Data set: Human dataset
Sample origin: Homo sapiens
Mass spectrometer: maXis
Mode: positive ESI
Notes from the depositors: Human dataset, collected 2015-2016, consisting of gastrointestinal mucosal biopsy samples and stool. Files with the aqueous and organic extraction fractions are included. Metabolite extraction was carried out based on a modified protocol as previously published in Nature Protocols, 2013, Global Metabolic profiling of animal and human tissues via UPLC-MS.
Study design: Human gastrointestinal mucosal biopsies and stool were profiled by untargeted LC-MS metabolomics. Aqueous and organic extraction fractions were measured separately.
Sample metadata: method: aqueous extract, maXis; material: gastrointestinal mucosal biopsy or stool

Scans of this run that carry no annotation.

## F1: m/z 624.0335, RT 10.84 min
Ion m/z:
393.9691, 475.9935, 477.9897, 540.0058, 558.0143, 622.0283
norm. int.:
4, 4, 5, 13, 4, 100

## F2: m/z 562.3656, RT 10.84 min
Ion m/z:
124.0829, 140.9172, 187.0296, 232.1295, 256.9349, 314.8792, 330.2769, 342.0480, 423.3505, 433.8279, 442.9661, 496.0029, 519.2559, 520.2038, 525.3275, 531.2696, 559.3519, 562.3611
norm. int.:
16, 15, 12, 12, 12, 11, 13, 14, 13, 12, 12, 13, 12, 12, 13, 13, 13, 100

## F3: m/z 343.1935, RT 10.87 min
Ion m/z:
97.1005, 105.0689, 128.9787, 147.0519, 170.9850, 173.0314, 175.0831, 202.0498, 204.9884, 206.9650, 215.1003, 243.2917, 279.8374, 289.1185, 303.2169, 337.1927, 341.2667, 343.1918
norm. int.:
8, 8, 7, 8, 8, 8, 8, 7, 7, 8, 7, 7, 8, 9, 8, 11, 9, 100

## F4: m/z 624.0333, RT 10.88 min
Ion m/z:
343.1928, 393.9698, 475.9937, 477.9884, 540.0050, 558.0150, 622.0284, 624.0311
norm. int.:
4, 3, 3, 6, 12, 3, 100, 4

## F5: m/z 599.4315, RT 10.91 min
Ion m/z:
153.0119, 175.0504, 194.9976, 230.9271, 244.9490, 269.1512, 291.0675, 319.1918, 319.3423, 320.1950, 326.1520, 337.2021, 338.2137, 343.1907, 356.2153, 412.9241, 425.1786, 562.8732
norm. int.:
10, 7, 9, 7, 9, 8, 7, 57, 8, 11, 7, 100, 11, 22, 11, 7, 7, 8

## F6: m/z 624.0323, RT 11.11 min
Ion m/z:
475.9925, 477.9893, 540.0055, 558.0170, 622.0289
norm. int.:
3, 4, 11, 4, 100

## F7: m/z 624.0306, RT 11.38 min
Ion m/z:
477.9879, 540.0050, 558.0142, 622.0289
norm. int.:
5, 13, 4, 100

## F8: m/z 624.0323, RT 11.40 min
Ion m/z:
393.9702, 477.9890, 540.0050, 558.0154, 622.0287
norm. int.:
3, 4, 11, 5, 100

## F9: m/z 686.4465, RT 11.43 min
Ion m/z:
144.0720, 188.1074, 203.9013, 210.1119, 221.1433, 288.1649, 360.0795, 378.2957, 400.7970, 450.1743, 467.2147, 515.4933, 536.6637, 622.0009, 622.0430, 625.2368, 684.0978, 686.4466
norm. int.:
8, 8, 9, 9, 8, 9, 8, 8, 10, 9, 9, 8, 9, 8, 14, 8, 8, 100

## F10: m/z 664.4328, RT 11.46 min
Ion m/z:
121.1036, 185.0776, 237.1227, 309.2783, 341.0915, 359.6982, 401.4029, 449.2581, 483.1139, 496.0115, 500.6942, 520.1717, 539.9977, 542.1133, 561.2123, 622.0327, 623.0339, 664.4344
norm. int.:
10, 10, 13, 11, 10, 12, 10, 10, 10, 10, 10, 11, 11, 12, 10, 79, 18, 100

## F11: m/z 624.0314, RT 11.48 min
Ion m/z:
455.9868, 475.9929, 477.9896, 540.0057, 558.0160, 622.0280, 624.0330
norm. int.:
4, 4, 6, 12, 5, 100, 3

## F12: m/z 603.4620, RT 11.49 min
Ion m/z:
136.0598, 150.9998, 158.9849, 244.0621, 259.0637, 319.1937, 321.2074, 322.2117, 337.2013, 339.2223, 340.2184, 341.2900, 357.2309, 361.0886, 401.1716, 429.7500, 437.6913, 559.8788
norm. int.:
9, 10, 9, 11, 10, 12, 86, 16, 16, 100, 14, 15, 14, 12, 10, 11, 13, 11

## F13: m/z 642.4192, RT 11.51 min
Ion m/z:
124.0828, 261.1276, 270.9762, 285.7948, 321.2196, 329.8176, 339.2238, 341.4077, 347.0905, 405.1478, 440.0219, 493.0065, 501.7013, 516.6916, 569.4033, 617.8986, 639.4069, 642.4196
norm. int.:
8, 7, 7, 8, 18, 7, 11, 7, 10, 9, 9, 7, 8, 7, 8, 7, 7, 100

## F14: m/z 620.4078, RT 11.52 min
Ion m/z:
269.9395, 291.9387, 311.9512, 329.9571, 331.9546, 351.9593, 393.9712, 413.9757, 415.9720, 455.9880, 475.9921, 477.9896, 478.9879, 540.0050, 541.0032, 558.0156, 559.0223, 620.4113
norm. int.:
7, 8, 8, 8, 13, 15, 19, 16, 14, 29, 19, 42, 7, 100, 8, 35, 7, 14

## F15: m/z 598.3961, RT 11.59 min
Ion m/z:
107.9610, 115.9621, 140.9880, 159.9777, 215.0857, 223.8895, 281.7886, 324.9061, 346.9497, 390.2060, 417.9339, 419.7749, 441.9445, 442.1579, 515.0825, 541.0112, 595.9294, 598.3936
norm. int.:
11, 11, 12, 11, 10, 10, 12, 10, 10, 15, 11, 12, 11, 10, 10, 11, 12, 100

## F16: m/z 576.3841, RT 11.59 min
Ion m/z:
119.9587, 155.0943, 177.1051, 186.9697, 319.2059, 321.2059, 374.9550, 383.0097, 412.1724, 414.0817, 435.2674, 458.7830, 464.2385, 469.8988, 503.1825, 531.7283, 573.4034, 576.3823
norm. int.:
17, 24, 18, 22, 18, 18, 20, 18, 21, 17, 18, 19, 17, 17, 21, 17, 47, 100

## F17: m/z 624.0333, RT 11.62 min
Ion m/z:
393.9702, 455.9856, 475.9938, 477.9884, 540.0049, 558.0165, 622.0286, 624.0305
norm. int.:
4, 4, 3, 5, 15, 7, 100, 4

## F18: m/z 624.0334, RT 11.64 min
Ion m/z:
393.9689, 477.9890, 540.0066, 558.0151, 622.0289
norm. int.:
3, 6, 10, 5, 100

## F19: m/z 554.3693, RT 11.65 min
Ion m/z:
113.0615, 133.0806, 161.9954, 177.1131, 179.0146, 242.9132, 261.9452, 262.1224, 334.9409, 353.1458, 357.6631, 388.2625, 407.1855, 414.2032, 480.4582, 503.9507, 552.3419, 554.3678
norm. int.:
17, 15, 12, 14, 12, 14, 14, 12, 14, 13, 16, 13, 13, 14, 14, 13, 15, 100

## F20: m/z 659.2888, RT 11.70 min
Ion m/z:
81.9421, 136.0598, 173.1231, 296.8239, 303.9917, 320.3661, 338.9818, 372.8384, 434.1180, 461.9173, 511.3944, 522.1938, 533.8599, 555.1564, 561.7313, 563.9552, 606.0831, 659.2814
norm. int.:
10, 9, 11, 9, 10, 9, 9, 9, 9, 9, 10, 9, 10, 9, 9, 9, 9, 100

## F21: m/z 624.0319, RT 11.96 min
Ion m/z:
393.9687, 475.9952, 477.9896, 540.0045, 558.0173, 622.0283
norm. int.:
3, 3, 5, 16, 4, 100

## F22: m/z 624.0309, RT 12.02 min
Ion m/z:
393.9708, 475.9938, 477.9883, 540.0056, 558.0168, 622.0286, 624.0322
norm. int.:
4, 3, 5, 14, 4, 100, 3

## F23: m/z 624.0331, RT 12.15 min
Ion m/z:
393.9709, 475.9902, 477.9867, 540.0068, 558.0132, 622.0277, 624.0337
norm. int.:
3, 4, 5, 14, 5, 100, 3

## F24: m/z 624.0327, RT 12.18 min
Ion m/z:
477.9883, 540.0055, 558.0163, 622.0291
norm. int.:
4, 11, 4, 100

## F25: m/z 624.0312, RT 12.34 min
Ion m/z:
455.9875, 477.9892, 540.0056, 558.0147, 622.0279, 624.0320
norm. int.:
3, 7, 15, 5, 100, 4

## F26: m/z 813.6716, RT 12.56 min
Ion m/z:
115.9685, 120.9701, 125.0012, 183.8694, 184.0725, 185.0762, 208.0002, 243.0249, 347.2019, 368.2451, 505.8244, 512.2770, 512.6824, 583.8167, 604.5501, 605.5560, 628.5160, 629.5560
norm. int.:
7, 6, 6, 6, 100, 24, 16, 7, 6, 7, 7, 8, 8, 7, 6, 8, 11, 11

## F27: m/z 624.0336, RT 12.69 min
Ion m/z:
393.9699, 455.9860, 475.9909, 477.9890, 540.0055, 558.0151, 622.0284, 624.0322
norm. int.:
4, 4, 4, 5, 12, 4, 100, 4

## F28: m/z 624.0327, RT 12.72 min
Ion m/z:
393.9711, 455.9872, 477.9903, 540.0049, 558.0165, 622.0287
norm. int.:
4, 3, 5, 14, 5, 100

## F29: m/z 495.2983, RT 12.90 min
Ion m/z:
111.1187, 136.9271, 146.9433, 147.9123, 184.8870, 197.0680, 208.0027, 214.1723, 263.0027, 294.1383, 297.7606, 314.8716, 364.7360, 366.6998, 407.9407, 458.1310, 460.7972, 495.2955
norm. int.:
11, 9, 10, 9, 18, 10, 12, 10, 9, 9, 12, 8, 9, 9, 9, 10, 10, 100

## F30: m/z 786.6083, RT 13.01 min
Ion m/z:
109.0992, 124.9994, 184.0728, 185.0738, 186.0769, 187.1413, 190.0054, 260.0483, 267.2708, 299.0122, 339.2931, 341.2983, 367.8749, 524.3565, 537.4760, 603.5286, 604.5324, 605.5439
norm. int.:
5, 8, 100, 13, 5, 6, 5, 7, 5, 6, 7, 5, 5, 5, 5, 8, 6, 36

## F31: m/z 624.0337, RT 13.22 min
Ion m/z:
393.9698, 455.9846, 475.9920, 477.9870, 540.0051, 558.0164, 622.0286
norm. int.:
3, 4, 3, 5, 14, 4, 100

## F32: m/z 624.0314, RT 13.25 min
Ion m/z:
477.9883, 540.0049, 558.0148, 622.0280
norm. int.:
4, 11, 4, 100

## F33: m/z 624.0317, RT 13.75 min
Ion m/z:
455.9876, 475.9916, 477.9893, 540.0060, 558.0140, 622.0284, 624.0343
norm. int.:
3, 3, 5, 16, 6, 100, 3

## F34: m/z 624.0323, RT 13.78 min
Ion m/z:
393.9695, 475.9921, 477.9908, 540.0042, 558.0137, 622.0288
norm. int.:
3, 3, 6, 12, 4, 100

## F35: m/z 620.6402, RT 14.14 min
Ion m/z:
269.9389, 291.9407, 331.9532, 351.9603, 373.9628, 393.9700, 395.9622, 413.9758, 415.9723, 455.9874, 457.9848, 475.9940, 476.9954, 477.9869, 494.0070, 540.0027, 541.0087, 558.0142
norm. int.:
9, 8, 16, 12, 7, 16, 10, 11, 18, 21, 10, 26, 7, 46, 7, 100, 15, 31

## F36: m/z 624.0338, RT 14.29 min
Ion m/z:
393.9695, 455.9857, 475.9928, 477.9898, 540.0051, 558.0146, 622.0288, 624.0319
norm. int.:
4, 5, 3, 5, 14, 5, 100, 4

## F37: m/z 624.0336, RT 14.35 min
Ion m/z:
455.9882, 477.9889, 540.0057, 558.0143, 622.0289
norm. int.:
3, 6, 11, 4, 100

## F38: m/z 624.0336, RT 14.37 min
Ion m/z:
393.9706, 455.9873, 475.9930, 477.9877, 540.0047, 558.0153, 622.0296, 624.0305
norm. int.:
3, 3, 4, 4, 12, 4, 100, 4

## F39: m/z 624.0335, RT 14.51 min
Ion m/z:
393.9714, 475.9916, 477.9900, 540.0051, 558.0153, 622.0287, 624.0308
norm. int.:
4, 4, 7, 17, 4, 100, 3

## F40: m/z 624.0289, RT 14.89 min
Ion m/z:
393.9701, 415.9721, 455.9853, 475.9916, 477.9871, 540.0042, 558.0192, 622.0284, 624.0370
norm. int.:
3, 3, 3, 3, 8, 13, 5, 100, 3

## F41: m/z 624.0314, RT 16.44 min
Ion m/z:
477.9878, 540.0061, 558.0158, 622.0288, 624.0341
norm. int.:
6, 11, 4, 100, 4

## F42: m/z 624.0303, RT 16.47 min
Ion m/z:
393.9703, 455.9859, 475.9928, 477.9885, 540.0045, 558.0156, 622.0281, 624.0288
norm. int.:
4, 3, 3, 5, 14, 5, 100, 3

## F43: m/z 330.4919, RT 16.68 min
Ion m/z:
157.8961, 162.8780, 172.8619, 178.8704, 179.8784, 180.8858, 190.8719, 200.8664, 201.8647, 202.8708, 203.8755, 208.8807, 218.8687, 220.8815, 226.8962, 236.8759, 246.8618, 264.8710
norm. int.:
10, 10, 68, 11, 10, 11, 100, 38, 11, 28, 13, 44, 28, 13, 32, 16, 30, 13

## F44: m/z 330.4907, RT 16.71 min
Ion m/z:
128.8718, 162.8784, 172.8601, 186.8705, 190.8717, 200.8686, 202.8703, 204.8858, 208.8807, 218.8672, 219.8945, 220.8868, 226.8931, 236.8746, 246.8604, 247.8558, 264.8718, 282.8830
norm. int.:
18, 17, 98, 22, 100, 39, 55, 22, 80, 39, 17, 16, 49, 17, 43, 17, 31, 16

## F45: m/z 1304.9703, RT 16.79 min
Ion m/z:
324.9161, 582.0065, 622.0222, 683.9490, 685.9446, 686.9573, 701.9614, 702.9703, 703.9518, 704.9700, 709.1674, 711.9560, 712.9608, 713.9523, 783.6568, 913.6389, 1042.2571, 1304.9540
norm. int.:
9, 14, 14, 42, 22, 11, 100, 32, 53, 16, 10, 38, 10, 21, 9, 9, 10, 21

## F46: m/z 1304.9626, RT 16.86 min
Ion m/z:
478.8922, 622.0220, 665.9321, 683.9556, 684.9399, 685.9362, 701.9576, 702.9626, 703.9500, 704.9675, 711.9567, 713.9604, 815.6212, 826.2959, 948.4089, 1216.0668, 1235.9198, 1304.9565
norm. int.:
12, 23, 11, 13, 13, 13, 100, 12, 48, 15, 25, 15, 12, 13, 13, 13, 12, 36

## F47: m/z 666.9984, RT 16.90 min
Ion m/z:
448.0899, 455.9858, 477.9881, 540.0043, 558.0152, 622.0269, 623.0262
norm. int.:
3, 4, 3, 10, 4, 100, 18

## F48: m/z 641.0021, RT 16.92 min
Ion m/z:
306.8116, 336.9171, 349.8278, 354.3389, 373.3103, 441.2283, 460.2153, 499.6784, 524.7014, 529.7875, 535.0318, 539.0674, 539.5619, 563.3585, 579.4378, 602.0276, 603.0313, 622.0308
norm. int.:
43, 30, 30, 33, 32, 54, 34, 33, 31, 30, 35, 34, 34, 31, 30, 100, 41, 83

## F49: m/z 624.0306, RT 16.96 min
Ion m/z:
477.9881, 540.0039, 558.0156, 622.0282
norm. int.:
5, 12, 4, 100

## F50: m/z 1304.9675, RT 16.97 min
Ion m/z:
622.0343, 683.9478, 685.9393, 701.9648, 702.9572, 702.9709, 703.9653, 706.9745, 711.9456, 712.9539, 713.9531, 721.9652, 724.9843, 795.0743, 896.0381, 983.1539, 1296.0131, 1304.9625
norm. int.:
17, 30, 18, 100, 17, 15, 43, 11, 29, 17, 11, 11, 12, 12, 11, 13, 14, 27

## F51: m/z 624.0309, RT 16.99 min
Ion m/z:
477.9873, 540.0043, 558.0155, 622.0280
norm. int.:
4, 10, 3, 100
